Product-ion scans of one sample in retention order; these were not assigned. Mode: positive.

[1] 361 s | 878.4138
(308.131 100);(309.134 19);(326.141 14)

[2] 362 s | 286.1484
(201.058 100);(135.046 34);(143.051 25);(171.047 22);(115.056 20);(286.148 14);(202.061 10);(173.062 9);(159.046 6);(151.101 4)

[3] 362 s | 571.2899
(286.148 100);(201.058 20);(287.152 19)

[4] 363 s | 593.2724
(308.131 100);(309.134 19);(326.141 11)

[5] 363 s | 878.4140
(308.131 100);(309.134 18);(326.142 12)

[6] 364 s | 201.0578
(115.056 100);(201.058 31);(143.051 30);(171.047 13);(116.060 12);(173.051 4);(135.043 4)

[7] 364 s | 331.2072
(201.058 100);(286.148 79);(135.047 24);(171.046 11);(202.062 11);(287.148 9);(143.052 8)

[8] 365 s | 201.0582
(115.055 100);(143.052 28);(201.058 22);(171.045 17);(159.046 8);(116.060 8)

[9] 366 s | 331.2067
(201.058 100);(286.147 63);(135.047 21);(202.061 11);(287.152 9);(173.061 7);(171.045 7);(143.051 6)

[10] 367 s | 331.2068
(201.057 100);(286.148 79);(135.046 30);(202.061 19);(143.049 12);(287.150 11);(171.047 8);(173.066 7);(112.078 4);(151.102 4);(149.062 4)

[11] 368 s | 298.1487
(169.066 100);(141.071 91);(227.074 37);(197.062 32);(131.049 30);(199.076 25);(170.070 9);(103.056 8);(98.057 7);(142.074 7);(228.076 6);(115.053 6);(198.068 6);(150.092 6)

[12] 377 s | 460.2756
(119.088 100);(135.082 61);(107.087 15);(120.090 11);(129.057 9);(415.215 7);(136.086 6);(147.068 5)

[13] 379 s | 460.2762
(119.087 100);(135.081 49);(107.087 11);(120.090 8);(129.056 5);(111.049 5)

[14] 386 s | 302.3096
(302.311 100);(284.297 16);(106.087 6);(169.067 4);(141.071 4);(135.046 3);(88.077 3);(131.051 3);(102.093 2);(285.301 2);(269.267 2)

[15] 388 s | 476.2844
(335.263 100);(336.266 26);(304.267 19);(121.104 8);(95.087 7);(305.271 6);(261.223 6);(306.283 5);(93.070 5);(147.118 4);(98.985 4);(107.087 4)

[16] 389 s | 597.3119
(337.279 100);(481.239 40);(338.281 19);(540.312 16);(286.146 15);(104.107 11);(482.244 8);(541.312 6);(146.984 6);(339.283 6)

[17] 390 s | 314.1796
(131.051 100);(169.067 81);(141.072 57);(227.073 42);(161.062 24);(197.063 21);(103.055 21);(138.093 19);(199.077 18);(170.070 9);(314.179 9);(132.054 8);(228.078 8);(142.075 7)

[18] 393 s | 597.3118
(337.278 100);(338.281 24);(155.011 10);(263.240 7);(173.023 5);(261.039 4);(335.077 4)

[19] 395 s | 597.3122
(337.279 100);(338.282 24);(155.012 13);(263.241 6);(335.080 5);(98.986 5);(173.023 4);(261.040 4)

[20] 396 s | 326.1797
(131.051 100);(165.117 52);(98.061 47);(150.093 32);(161.062 25);(103.055 24);(326.179 12);(132.054 9);(164.109 4);(136.077 4)

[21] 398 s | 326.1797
(131.050 100);(98.061 55);(165.117 52);(150.093 30);(103.056 26);(161.062 22);(326.181 14);(132.054 11);(124.078 5);(159.046 4)

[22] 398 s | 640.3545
(337.278 100);(556.311 45);(188.094 45);(338.282 24);(152.073 18);(538.301 18);(326.180 16);(557.314 13);(140.072 12);(206.106 11);(122.061 9);(170.084 9);(220.040 8);(586.323 8)

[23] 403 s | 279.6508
(184.076 100);(125.002 75);(240.101 52);(107.087 25);(198.970 25);(216.981 24);(166.064 23);(180.964 19);(86.097 19);(181.028 18);(93.070 17);(104.108 17);(149.017 17);(190.967 16)

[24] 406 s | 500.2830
(457.238 100);(337.280 23);(458.242 20);(473.206 14);(195.007 11);(500.280 10);(439.227 9);(338.285 7);(474.209 6);(120.968 6);(377.272 5)

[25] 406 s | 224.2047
(224.204 100);(168.140 43);(151.114 18);(81.072 17);(95.051 17);(81.035 15);(98.063 11);(154.127 11);(123.119 11);(112.077 11);(109.066 10);(109.102 10);(126.094 9);(79.055 9)

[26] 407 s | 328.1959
(131.051 100);(161.062 26);(103.055 22);(135.045 13);(167.133 9);(132.055 8);(152.108 6)

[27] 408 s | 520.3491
(184.076 100);(520.349 25);(104.109 21);(185.079 7);(125.002 6);(502.338 5)

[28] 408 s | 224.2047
(224.204 100);(168.140 45);(81.071 19);(98.062 19);(81.034 18);(123.119 15);(151.113 14);(109.102 12);(112.077 11);(95.051 11);(126.092 9);(154.125 9);(133.104 7);(109.066 7)

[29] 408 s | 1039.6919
(520.349 100);(521.352 27);(1039.691 19);(184.076 12);(104.109 6);(522.354 5)

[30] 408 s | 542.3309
(483.256 100);(104.108 27);(484.260 26);(542.331 17);(146.984 17);(337.279 12);(485.262 4)

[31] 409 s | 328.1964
(131.051 100);(161.062 26);(103.056 22);(132.054 7);(167.133 6);(152.109 5)

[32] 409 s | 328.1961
(131.051 100);(161.062 24);(103.056 22);(132.055 9);(167.133 6);(152.109 5)

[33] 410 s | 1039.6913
(520.349 100);(521.352 28);(1039.691 16);(184.076 14);(104.108 7);(522.355 5)

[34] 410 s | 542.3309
(483.256 100);(104.109 28);(484.260 26);(542.331 18);(146.983 17);(337.281 13);(485.261 4)

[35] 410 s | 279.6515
(184.076 100);(104.110 47);(131.004 42);(125.002 32);(198.973 32);(216.983 28);(180.961 26);(112.992 23);(136.932 23);(86.098 20);(154.944 20);(162.946 18);(228.979 17);(172.955 16)

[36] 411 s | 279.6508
(184.075 100);(131.003 47);(216.980 39);(104.107 38);(125.000 38);(198.970 37);(149.013 36);(154.945 28);(190.964 28);(180.958 25);(172.956 22);(133.066 21);(136.932 21);(112.994 18)

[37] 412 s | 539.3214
(537.311 100);(483.256 47);(104.109 12);(146.984 10);(484.258 8);(337.279 7);(539.317 5);(184.074 5)

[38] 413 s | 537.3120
(537.311 100);(483.257 22);(104.109 6);(337.277 5);(184.074 4);(146.983 3);(502.335 2);(337.217 1);(473.196 1);(335.198 1);(263.224 1);(311.076 1);(262.230 1);(158.994 1)

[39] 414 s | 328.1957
(135.046 100);(131.050 47);(161.062 12);(103.055 11);(98.061 7);(136.049 6)

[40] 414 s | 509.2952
(337.278 100);(184.075 53);(338.283 26);(104.107 12);(155.014 10);(173.023 8);(72.081 6);(95.086 5);(81.071 5);(185.077 5);(137.135 5);(135.119 5);(263.237 5);(98.985 4)

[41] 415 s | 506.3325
(337.278 100);(363.293 33);(184.076 33);(338.279 19);(155.012 12);(95.085 10);(72.083 9);(364.291 9);(263.241 8);(81.071 7);(337.236 7);(104.107 6);(173.025 5);(98.987 5)

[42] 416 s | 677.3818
(677.382 100);(352.192 56);(184.076 39);(515.325 7);(353.196 6);(516.326 5)

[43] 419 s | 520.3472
(459.255 100);(184.076 58);(104.109 30);(460.258 23);(518.330 20);(313.279 15);(520.347 15);(146.984 15);(86.097 5)

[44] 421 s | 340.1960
(131.051 100);(112.077 70);(179.133 68);(161.062 43);(340.195 35);(164.109 26);(138.093 19);(103.055 19);(132.054 12);(178.124 8);(180.138 6);(84.082 6);(113.081 5);(135.046 4)

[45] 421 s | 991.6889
(496.348 100);(497.351 26);(991.689 19);(184.076 12);(104.108 7);(498.354 4);(478.337 4)

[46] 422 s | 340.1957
(131.050 100);(112.077 61);(179.133 51);(161.061 35);(340.196 29);(164.109 27);(103.055 20);(138.093 19);(178.125 8);(132.054 8);(84.082 5);(135.045 5);(113.080 5);(180.136 5)

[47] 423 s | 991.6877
(496.348 100);(497.352 28);(991.688 16);(184.076 15);(104.108 9);(498.353 5);(518.331 5)

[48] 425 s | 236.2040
(236.204 100);(112.077 22);(81.035 20);(138.093 19);(151.112 16);(208.209 11);(124.113 10);(95.051 9);(86.098 6);(81.071 6);(164.109 5);(152.110 5);(122.097 4);(133.102 4)

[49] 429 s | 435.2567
(337.278 100);(155.012 58);(98.985 44);(263.241 23);(338.281 22);(95.087 19);(173.024 15);(109.103 14);(245.230 12);(81.071 10);(121.102 9);(133.103 8);(123.117 7);(147.118 7)

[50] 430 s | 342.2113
(135.045 100);(342.211 46);(131.050 21);(229.125 13);(112.077 12);(161.062 11);(138.093 8);(136.048 7);(199.113 6);(157.067 6);(103.055 5);(220.171 4);(86.099 4)

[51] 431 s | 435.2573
(337.280 100);(155.011 79);(98.985 38);(263.241 34);(95.086 25);(109.103 21);(338.277 18);(123.119 15);(173.024 12);(121.101 11);(135.119 10);(81.072 10);(149.135 9);(147.117 9)

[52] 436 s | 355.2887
(135.045 100);(131.050 21);(98.061 15);(245.232 9);(263.244 8);(161.135 8);(95.088 8);(161.060 7);(136.049 7);(157.064 6);(147.118 6);(255.138 6);(215.109 6);(145.066 5)

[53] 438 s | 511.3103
(339.293 100);(184.076 45);(340.297 39);(155.012 8);(104.109 8);(173.021 6);(109.102 4);(369.196 4);(135.122 4)

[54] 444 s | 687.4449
(344.226 100);(184.074 44);(345.226 27);(135.044 7);(222.189 4)

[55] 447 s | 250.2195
(250.220 100);(98.061 11);(152.109 8);(81.034 7);(110.097 7);(166.125 6);(150.095 5);(179.147 5);(222.221 5);(165.119 4);(124.078 4);(136.076 4);(81.070 4)

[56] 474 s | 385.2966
(385.296 100);(383.248 22);(135.045 14);(382.236 5);(203.055 4)

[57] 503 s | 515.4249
(160.077 100);(161.081 11);(177.104 10);(515.427 7);(498.404 4)

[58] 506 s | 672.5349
(184.075 100);(133.085 13);(459.281 7);(89.061 5);(177.113 5);(124.999 4)

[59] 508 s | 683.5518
(353.270 100);(354.273 24);(184.074 23);(185.078 4)

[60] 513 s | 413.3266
(135.045 100);(413.328 84);(339.199 22);(131.050 14);(136.048 10);(161.061 9);(149.062 7);(340.203 7);(410.271 6);(123.046 6);(311.203 6);(175.076 5);(163.077 5);(291.251 5)

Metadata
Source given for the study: food metagenome
MS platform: maXis
Preparation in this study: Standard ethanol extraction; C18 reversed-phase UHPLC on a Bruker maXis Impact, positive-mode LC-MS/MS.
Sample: method: C18 RP-UHPLC, positive mode, maXis Impact; extract: ethanol
Data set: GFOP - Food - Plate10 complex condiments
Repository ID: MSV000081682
